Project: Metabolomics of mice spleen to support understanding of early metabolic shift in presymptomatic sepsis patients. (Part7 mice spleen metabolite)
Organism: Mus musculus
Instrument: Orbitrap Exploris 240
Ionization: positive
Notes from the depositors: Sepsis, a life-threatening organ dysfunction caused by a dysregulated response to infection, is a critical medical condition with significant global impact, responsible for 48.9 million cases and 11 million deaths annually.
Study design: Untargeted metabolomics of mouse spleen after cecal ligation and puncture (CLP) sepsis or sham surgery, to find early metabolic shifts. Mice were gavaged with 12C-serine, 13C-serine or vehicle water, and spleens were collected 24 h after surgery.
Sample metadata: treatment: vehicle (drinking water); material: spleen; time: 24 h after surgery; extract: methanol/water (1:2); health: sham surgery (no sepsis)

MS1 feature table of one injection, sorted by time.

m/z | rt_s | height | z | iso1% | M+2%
231.145 | 112 | 8.6e5 | 2 | 20 | -
222.112 | 113 | 1.1e6 | 1 | 12 | 5
289.187 | 113 | 6.7e5 | 1 | 12 | -
122.071 | 113 | 5.2e5 | - | - | -
287.117 | 113 | 3.9e5 | 1 | 10 | -
374.215 | 113 | 2.4e5 | - | - | -
207.098 | 113 | 1.6e6 | - | - | -
255.145 | 113 | 4.1e5 | - | - | -
256.275 | 113 | 2.9e5 | - | - | -
120.066 | 113 | 2.2e5 | - | - | -
245.113 | 114 | 7.5e5 | 1 | 10 | -
189.087 | 114 | 4.7e5 | - | - | -
180.069 | 114 | 3.9e5 | - | - | -
417.198 | 114 | 3.7e5 | 1 | 19 | -
185.128 | 114 | 3.0e5 | 2 | 23 | -
167.091 | 114 | 3.0e5 | 1 | 9 | -
214.640 | 115 | 7.1e5 | 2 | 17 | -
130.049 | 115 | 5.4e5 | - | - | -
132.958 | 115 | 2.9e5 | - | - | -
267.137 | 115 | 2.1e5 | - | - | -
285.119 | 115 | 2.0e5 | - | - | -
84.044 | 115 | 1.0e6 | 1 | 6 | -
369.250 | 115 | 3.0e5 | 1 | 17 | -
284.135 | 115 | 2.7e5 | - | - | -
145.050 | 116 | 9.5e5 | 1 | 8 | -
194.048 | 116 | 2.6e5 | - | - | -
262.001 | 116 | 2.1e5 | - | - | -
289.187 | 117 | 4.5e5 | - | - | -
246.181 | 117 | 1.2e6 | 1 | 12 | -
118.086 | 117 | 9.4e5 | - | - | -
173.092 | 117 | 8.4e5 | 1 | 7 | -
234.108 | 118 | 1.4e6 | 1 | 8 | -
203.103 | 118 | 3.4e5 | - | - | -
375.199 | 118 | 2.5e5 | - | - | -
217.082 | 118 | 2.5e5 | - | - | -
212.113 | 119 | 7.8e5 | 1 | 8 | -
276.166 | 119 | 7.0e5 | 1 | 12 | -
205.082 | 119 | 3.9e5 | - | - | -
187.071 | 119 | 2.2e5 | - | - | -
180.087 | 119 | 2.0e5 | - | - | -
217.068 | 120 | 1.2e6 | 1 | 8 | -
260.172 | 120 | 3.6e5 | - | - | -
163.060 | 120 | 3.0e5 | - | - | -
85.028 | 120 | 2.8e5 | - | - | -
195.086 | 120 | 2.0e5 | - | - | -
205.101 | 120 | 1.1e6 | 1 | 8 | -
272.172 | 120 | 8.0e5 | 1 | 11 | -
235.092 | 120 | 3.3e5 | - | - | -
256.090 | 121 | 3.8e5 | 1 | 7 | -
130.086 | 121 | 3.4e5 | 1 | 6 | -
145.061 | 121 | 2.6e5 | - | - | -
89.964 | 122 | 5.6e5 | - | - | -
317.218 | 122 | 2.1e5 | 1 | 14 | -
388.231 | 122 | 2.7e5 | 1 | 18 | -
264.873 | 122 | 2.2e5 | 1 | 7 | 10
84.044 | 125 | 1.0e6 | 1 | 4 | -
102.055 | 125 | 5.8e5 | 1 | 6 | -
262.176 | 125 | 2.3e5 | 1 | 11 | -
190.964 | 126 | 5.4e5 | - | - | -
189.073 | 126 | 2.3e5 | 1 | 7 | -
264.101 | 128 | 5.8e5 | 1 | 10 | 5
73.969 | 129 | 2.8e5 | - | - | -
88.076 | 129 | 2.1e5 | - | - | -
101.060 | 130 | 1.6e6 | 1 | 5 | -
80.049 | 130 | 6.5e5 | - | - | -
176.984 | 130 | 3.3e5 | - | - | -
147.076 | 130 | 2.4e5 | - | - | -
230.113 | 130 | 4.9e5 | - | - | -
189.123 | 131 | 1.1e6 | 1 | 9 | -
348.151 | 131 | 3.5e5 | 1 | 9 | -
201.123 | 132 | 4.6e5 | 1 | 13 | -
72.081 | 132 | 3.2e5 | - | - | -
112.051 | 135 | 4.9e5 | 1 | 5 | -
104.053 | 140 | 2.1e6 | 1 | 4 | 5
249.983 | 140 | 3.7e5 | 1 | 5 | 9
353.029 | 140 | 2.8e5 | - | - | -
102.055 | 140 | 2.4e5 | - | - | -
278.153 | 141 | 4.1e5 | 1 | 13 | -
237.090 | 144 | 3.4e5 | 1 | 7 | -
274.187 | 145 | 9.8e5 | 1 | 13 | -
289.187 | 146 | 1.1e6 | 1 | 12 | -
303.177 | 147 | 4.5e5 | - | - | -
73.969 | 147 | 3.5e5 | - | - | -
231.098 | 148 | 2.5e5 | - | - | -
145.049 | 148 | 2.1e6 | 1 | 5 | -
85.028 | 148 | 1.7e6 | 1 | 5 | -
205.121 | 148 | 7.6e5 | - | - | -
90.055 | 149 | 4.1e5 | - | - | -
308.091 | 149 | 4.0e5 | 1 | 16 | -
183.074 | 149 | 3.8e5 | - | - | -
114.091 | 150 | 2.2e5 | - | - | -
227.102 | 152 | 3.0e5 | 1 | 10 | -
244.129 | 152 | 2.6e5 | 1 | 14 | -
226.118 | 152 | 2.3e5 | 1 | 11 | -
118.086 | 153 | 9.4e5 | - | - | -
69.045 | 153 | 3.9e5 | 1 | 5 | 3
276.167 | 153 | 1.4e6 | 1 | 10 | -
213.085 | 155 | 4.0e5 | - | - | -
120.065 | 156 | 1.9e6 | 1 | 4 | -
173.092 | 156 | 1.3e6 | 1 | 7 | -
200.103 | 157 | 2.0e6 | 1 | 9 | 1
201.087 | 157 | 1.7e6 | 1 | 8 | -
69.045 | 157 | 3.7e5 | - | - | -
84.044 | 158 | 1.1e6 | 1 | 5 | -
370.172 | 159 | 2.6e5 | 1 | 16 | -
306.159 | 161 | 1.9e6 | 1 | 11 | 4
88.076 | 161 | 2.0e5 | - | - | -
275.135 | 162 | 3.1e5 | 1 | 11 | -
235.092 | 168 | 2.3e5 | 1 | 8 | -
248.124 | 172 | 2.2e6 | 1 | 10 | 1
231.097 | 173 | 2.9e5 | 1 | 10 | -
230.113 | 173 | 2.5e5 | - | - | -
310.176 | 177 | 5.3e5 | 1 | 16 | -
215.648 | 178 | 3.3e5 | 2 | 16 | -
262.176 | 181 | 8.1e5 | 1 | 11 | -
262.140 | 181 | 7.7e5 | 1 | 12 | -
166.086 | 181 | 2.6e5 | - | - | -
187.108 | 181 | 2.5e5 | 1 | 9 | -
319.140 | 182 | 2.7e5 | 1 | 14 | -
72.081 | 184 | 8.0e5 | 1 | 5 | -
276.119 | 186 | 2.6e5 | 1 | 10 | -
204.087 | 187 | 4.1e5 | 1 | 8 | -
349.208 | 187 | 8.1e5 | 1 | 16 | 2
173.092 | 188 | 2.4e5 | 1 | 8 | -
212.113 | 190 | 3.1e5 | 1 | 7 | -
163.060 | 190 | 2.3e5 | 1 | 7 | -
275.135 | 192 | 3.7e5 | 1 | 11 | -
290.171 | 195 | 7.1e5 | 1 | 13 | -
324.059 | 195 | 2.2e5 | 1 | 9 | -
118.086 | 195 | 8.9e5 | - | - | -
69.045 | 195 | 3.9e5 | - | - | -
112.050 | 197 | 1.0e6 | - | - | -
221.113 | 197 | 7.1e5 | - | - | -
203.103 | 197 | 3.5e5 | 1 | 9 | -
191.103 | 198 | 1.9e6 | 1 | 7 | -
74.060 | 198 | 2.3e5 | - | - | -
330.693 | 198 | 3.1e5 | 2 | 31 | -
80.049 | 199 | 5.4e5 | - | - | -
113.054 | 199 | 4.2e5 | - | - | -
278.117 | 200 | 5.3e5 | 1 | 12 | 5
73.969 | 201 | 3.6e5 | - | - | -
549.100 | 201 | 3.1e5 | 1 | 22 | 43
88.076 | 201 | 2.2e5 | - | - | -
266.075 | 202 | 5.4e5 | 1 | 11 | -
118.086 | 203 | 8.8e5 | - | - | -
251.106 | 203 | 4.5e5 | 1 | 11 | -
88.076 | 208 | 2.1e5 | - | - | -
246.145 | 209 | 7.3e5 | 1 | 12 | -
240.095 | 209 | 2.0e5 | 1 | 11 | -
304.162 | 211 | 1.4e6 | 1 | 11 | 1
201.087 | 211 | 6.4e5 | 1 | 9 | -
118.086 | 213 | 8.8e5 | - | - | -
72.081 | 213 | 7.0e5 | 1 | 5 | -
205.118 | 213 | 6.7e5 | 1 | 10 | -
152.057 | 213 | 5.0e5 | 1 | 5 | -
107.070 | 215 | 2.5e5 | - | - | -
118.086 | 216 | 8.7e5 | - | - | -
221.113 | 217 | 1.3e6 | - | - | -
203.103 | 217 | 2.3e5 | 1 | 11 | -
117.959 | 221 | 1.6e6 | - | - | -
136.062 | 221 | 4.0e5 | 1 | 5 | -
248.124 | 221 | 2.6e5 | 1 | 10 | -
263.889 | 221 | 2.5e5 | 1 | 8 | -
317.193 | 221 | 2.1e5 | 1 | 13 | -
186.058 | 225 | 4.4e5 | 1 | 9 | 5
135.969 | 226 | 4.1e5 | - | - | -
246.145 | 227 | 1.6e6 | 1 | 10 | 1
86.096 | 227 | 1.7e6 | - | - | -
232.027 | 230 | 4.1e5 | 1 | 7 | 10
69.070 | 230 | 2.7e5 | 1 | 5 | -
231.097 | 230 | 2.2e5 | 1 | 11 | -
116.107 | 231 | 9.1e5 | 1 | 6 | -
135.969 | 236 | 4.1e5 | - | - | -
89.964 | 237 | 7.8e5 | - | - | -
264.873 | 238 | 2.9e5 | - | - | -
176.972 | 238 | 2.2e5 | - | - | -
375.235 | 240 | 2.7e5 | 1 | 15 | -
118.086 | 241 | 1.1e6 | - | - | -
296.124 | 241 | 2.4e5 | 1 | 15 | -
104.071 | 241 | 2.4e5 | - | - | -
189.123 | 242 | 1.9e6 | 1 | 8 | -
242.089 | 242 | 3.7e5 | 1 | 8 | 9
191.103 | 243 | 1.7e6 | 1 | 9 | 1
141.158 | 243 | 1.3e6 | - | - | -
118.086 | 243 | 1.3e6 | - | - | -
95.153 | 243 | 6.9e5 | 1 | 5 | 3
273.101 | 244 | 2.1e5 | 1 | 11 | -
260.172 | 245 | 1.8e6 | 1 | 10 | 1
150.055 | 247 | 4.9e5 | 1 | 9 | -
168.065 | 247 | 4.5e5 | 1 | 9 | -
69.045 | 247 | 4.3e5 | - | - | -
219.097 | 249 | 3.6e5 | 1 | 9 | -
162.956 | 249 | 2.2e5 | - | - | -
161.092 | 250 | 3.0e5 | - | - | -
345.224 | 251 | 7.7e5 | 1 | 15 | -
232.027 | 251 | 1.2e6 | 1 | 8 | 12
447.202 | 251 | 7.4e5 | - | - | -
317.116 | 251 | 7.1e5 | 1 | 13 | 16
448.210 | 251 | 6.4e5 | 1 | 23 | -
578.297 | 251 | 4.4e5 | 1 | 33 | 6
363.121 | 251 | 4.0e5 | - | - | -
763.311 | 251 | 4.0e5 | 1 | 57 | 20
502.130 | 251 | 3.0e5 | 2 | 45 | -
894.406 | 251 | 2.3e5 | 1 | 34 | -
475.169 | 251 | 2.3e5 | 2 | 41 | -
221.095 | 253 | 5.7e5 | 1 | 11 | 5
264.138 | 253 | 3.8e5 | - | - | -
237.090 | 253 | 4.9e5 | 1 | 8 | -
347.204 | 253 | 2.3e5 | - | - | -
222.112 | 254 | 2.1e6 | 1 | 15 | -
143.082 | 254 | 7.5e5 | - | - | -
423.233 | 254 | 7.0e5 | 2 | 35 | -
302.164 | 255 | 2.3e5 | - | - | -
254.111 | 255 | 2.2e5 | - | - | -
219.134 | 255 | 1.9e6 | 1 | 9 | -
74.096 | 255 | 3.6e5 | - | - | -
484.324 | 255 | 2.3e5 | 3 | 89 | -
268.140 | 256 | 4.6e5 | 1 | 11 | -
295.066 | 257 | 1.7e6 | 1 | 10 | -
90.055 | 257 | 7.4e5 | - | - | -
411.898 | 257 | 6.7e5 | 3 | 55 | -
175.002 | 257 | 5.0e5 | - | - | -
132.066 | 257 | 3.2e5 | - | - | -
236.971 | 257 | 2.7e5 | - | - | -
357.893 | 257 | 6.5e5 | - | - | -
295.187 | 257 | 4.2e5 | 2 | 25 | -
208.640 | 257 | 2.5e5 | - | - | -
219.098 | 258 | 7.6e5 | 1 | 10 | -
215.103 | 258 | 6.8e5 | - | - | -
335.006 | 258 | 3.9e5 | - | - | -
254.111 | 258 | 2.2e5 | - | - | -
161.092 | 258 | 2.0e5 | - | - | -
400.579 | 259 | 9.6e5 | 3 | 61 | -
246.134 | 259 | 2.8e5 | - | - | -
395.907 | 260 | 5.8e5 | 3 | 51 | -
193.064 | 260 | 3.5e5 | - | - | -
409.677 | 260 | 3.3e5 | 2 | 46 | -
463.233 | 260 | 3.0e5 | - | - | -
641.414 | 260 | 2.9e5 | 3 | 93 | -
481.563 | 260 | 2.0e5 | - | - | -
550.689 | 261 | 3.8e5 | 3 | 85 | -
310.151 | 261 | 3.2e5 | 2 | 29 | -
631.410 | 261 | 2.9e5 | 3 | 100 | -
474.060 | 261 | 2.1e5 | - | - | -
167.091 | 262 | 5.0e5 | 1 | 7 | -
189.073 | 262 | 4.4e5 | - | - | -
319.140 | 262 | 4.4e5 | - | - | -
345.250 | 262 | 4.1e5 | - | - | -
397.256 | 262 | 4.8e5 | - | - | -
146.118 | 262 | 4.3e5 | - | - | -
139.050 | 262 | 3.3e5 | - | - | -
251.166 | 262 | 3.0e5 | - | - | -
199.132 | 262 | 2.8e5 | - | - | -
190.618 | 262 | 2.7e5 | - | - | -
121.040 | 262 | 2.0e5 | - | - | -
288.167 | 263 | 5.8e5 | - | - | -
152.107 | 263 | 4.9e5 | 1 | 12 | -
287.190 | 263 | 3.0e5 | - | - | -
629.798 | 263 | 2.6e5 | - | - | -
364.136 | 263 | 2.4e5 | - | - | -
787.244 | 263 | 2.2e5 | - | - | -
629.594 | 263 | 2.2e5 | - | - | -
629.999 | 263 | 2.2e5 | - | - | -
453.173 | 264 | 1.5e6 | 1 | 21 | -
250.080 | 264 | 8.9e5 | 1 | 11 | -
246.145 | 264 | 6.9e5 | 1 | 9 | -
317.218 | 264 | 6.6e5 | 1 | 19 | -
445.720 | 264 | 5.2e5 | - | - | -
517.110 | 264 | 4.2e5 | - | - | -
226.082 | 264 | 3.9e5 | - | - | -
619.146 | 264 | 3.5e5 | - | - | -
247.075 | 264 | 3.4e5 | - | - | -
495.518 | 264 | 3.2e5 | - | - | -
266.054 | 264 | 2.5e5 | - | - | -
619.398 | 264 | 2.1e5 | - | - | -
347.229 | 264 | 9.0e5 | - | - | -
269.113 | 264 | 8.8e5 | - | - | -
274.187 | 264 | 7.3e5 | - | - | -
282.006 | 264 | 5.1e5 | - | - | -
403.230 | 264 | 4.8e5 | - | - | -
329.722 | 264 | 4.1e5 | - | - | -
201.123 | 264 | 2.8e5 | - | - | -
222.656 | 264 | 2.3e5 | - | - | -
252.150 | 265 | 7.0e5 | - | - | -
123.044 | 265 | 6.2e5 | - | - | -
147.044 | 265 | 4.5e5 | - | - | -
507.991 | 265 | 3.9e5 | 3 | 86 | -
302.219 | 265 | 2.8e5 | - | - | -
119.049 | 265 | 2.6e5 | - | - | -
272.124 | 266 | 1.2e6 | - | - | -
383.204 | 266 | 1.1e6 | 1 | 17 | -
217.118 | 266 | 1.1e6 | 1 | 11 | -
271.140 | 266 | 7.6e5 | - | - | -
584.294 | 266 | 5.7e5 | - | - | -
223.075 | 266 | 3.8e5 | - | - | -
770.063 | 266 | 2.9e5 | - | - | -
375.199 | 266 | 2.0e5 | - | - | -
187.108 | 266 | 1.6e6 | - | - | -
315.194 | 266 | 1.3e6 | 3 | 54 | -
134.081 | 266 | 6.6e5 | - | - | -
641.720 | 266 | 4.2e5 | 2 | 56 | -
227.102 | 266 | 4.1e5 | - | - | -
361.245 | 266 | 3.8e5 | - | - | -
641.887 | 266 | 3.7e5 | 3 | 63 | -
144.066 | 266 | 3.2e5 | - | - | -
769.863 | 266 | 3.0e5 | - | - | -
656.225 | 266 | 3.0e5 | 3 | 84 | -
602.844 | 266 | 2.9e5 | - | - | -
279.677 | 266 | 2.9e5 | - | - | -
587.123 | 266 | 2.8e5 | - | - | -
656.392 | 266 | 2.7e5 | - | - | -
642.054 | 266 | 2.3e5 | - | - | -
350.872 | 266 | 2.3e5 | - | - | -
158.154 | 267 | 1.4e6 | - | - | -
710.395 | 267 | 1.3e6 | 2 | 84 | -
233.113 | 267 | 8.0e5 | - | - | -
258.181 | 267 | 7.8e5 | - | - | -
346.181 | 267 | 2.9e5 | - | - | -
629.791 | 267 | 2.6e5 | - | - | -
665.662 | 267 | 2.3e5 | - | - | -
388.230 | 267 | 2.2e5 | - | - | -
629.991 | 267 | 2.1e5 | - | - | -
590.871 | 267 | 2.0e5 | - | - | -
345.225 | 268 | 1.5e6 | - | - | -
104.053 | 268 | 1.4e6 | - | - | -
219.098 | 268 | 1.1e6 | - | - | -
310.522 | 268 | 7.0e5 | 3 | 44 | -
276.119 | 268 | 5.6e5 | - | - | -
465.280 | 268 | 2.9e5 | - | - | -
655.331 | 268 | 2.4e5 | - | - | -
331.209 | 268 | 7.7e5 | - | - | -
258.108 | 268 | 6.1e5 | - | - | -
430.241 | 268 | 2.5e5 | - | - | -
614.252 | 268 | 2.1e5 | - | - | -
204.087 | 269 | 1.4e6 | - | - | -
236.113 | 269 | 9.0e5 | - | - | -
186.076 | 269 | 5.1e5 | - | - | -
389.240 | 269 | 4.5e5 | - | - | -
258.095 | 269 | 2.5e5 | - | - | -
222.656 | 269 | 2.2e5 | - | - | -
404.250 | 270 | 9.0e5 | - | - | -
260.197 | 270 | 4.9e5 | - | - | -
186.124 | 270 | 4.6e5 | - | - | -
152.057 | 270 | 4.1e5 | - | - | -
562.854 | 270 | 2.2e5 | - | - | -
466.277 | 270 | 1.1e6 | 1 | 23 | -
356.193 | 270 | 4.3e5 | - | - | -
279.101 | 271 | 1.8e6 | 1 | 10 | -
213.123 | 271 | 1.2e6 | 1 | 11 | -
274.187 | 271 | 1.2e6 | - | - | -
249.108 | 271 | 1.0e6 | - | - | -
331.234 | 271 | 4.0e5 | - | - | -
355.544 | 272 | 9.1e5 | 3 | 55 | -
478.938 | 272 | 3.9e5 | - | - | -
289.151 | 272 | 3.5e5 | - | - | -
375.224 | 272 | 5.8e5 | - | - | -
213.134 | 272 | 5.6e5 | - | - | -
649.000 | 272 | 4.1e5 | 3 | 62 | -
707.909 | 272 | 3.4e5 | - | - | -
648.917 | 272 | 3.3e5 | 3 | 124 | -
599.154 | 272 | 3.0e5 | - | - | -
719.552 | 272 | 2.8e5 | - | - | -
708.092 | 272 | 2.8e5 | - | - | -
609.313 | 272 | 2.2e5 | - | - | -
247.129 | 273 | 2.0e6 | 1 | 16 | -
458.236 | 273 | 1.2e6 | 1 | 20 | -
708.000 | 273 | 4.6e5 | - | - | -
649.084 | 273 | 4.1e5 | - | - | -
719.732 | 273 | 4.0e5 | - | - | -
659.589 | 273 | 4.0e5 | 3 | 96 | -
649.168 | 273 | 3.5e5 | - | - | -
674.096 | 273 | 3.2e5 | - | - | -
609.160 | 273 | 2.9e5 | - | - | -
609.238 | 273 | 2.8e5 | - | - | -
659.840 | 273 | 2.8e5 | - | - | -
608.929 | 273 | 2.5e5 | - | - | -
660.008 | 273 | 2.4e5 | - | - | -
552.312 | 273 | 2.3e5 | - | - | -
719.643 | 273 | 2.2e5 | - | - | -
288.155 | 274 | 6.8e5 | - | - | -
290.171 | 274 | 5.1e5 | - | - | -
244.129 | 274 | 5.1e5 | - | - | -
208.653 | 274 | 4.9e5 | - | - | -
659.756 | 274 | 4.6e5 | - | - | -
245.113 | 274 | 4.3e5 | - | - | -
659.672 | 274 | 4.1e5 | - | - | -
175.023 | 274 | 4.1e5 | - | - | -
319.161 | 274 | 3.4e5 | - | - | -
609.083 | 274 | 2.1e5 | - | - | -
674.264 | 274 | 2.1e5 | - | - | -
468.600 | 274 | 8.8e5 | - | - | -
675.217 | 274 | 3.2e5 | - | - | -
416.298 | 274 | 2.5e5 | - | - | -
675.417 | 274 | 2.3e5 | - | - | -
563.015 | 274 | 2.2e5 | - | - | -
675.621 | 274 | 2.1e5 | - | - | -
290.135 | 275 | 1.5e6 | - | - | -
272.124 | 275 | 7.4e5 | - | - | -
619.624 | 275 | 2.8e5 | 2 | 89 | -
674.014 | 275 | 2.5e5 | 1 | 54 | -
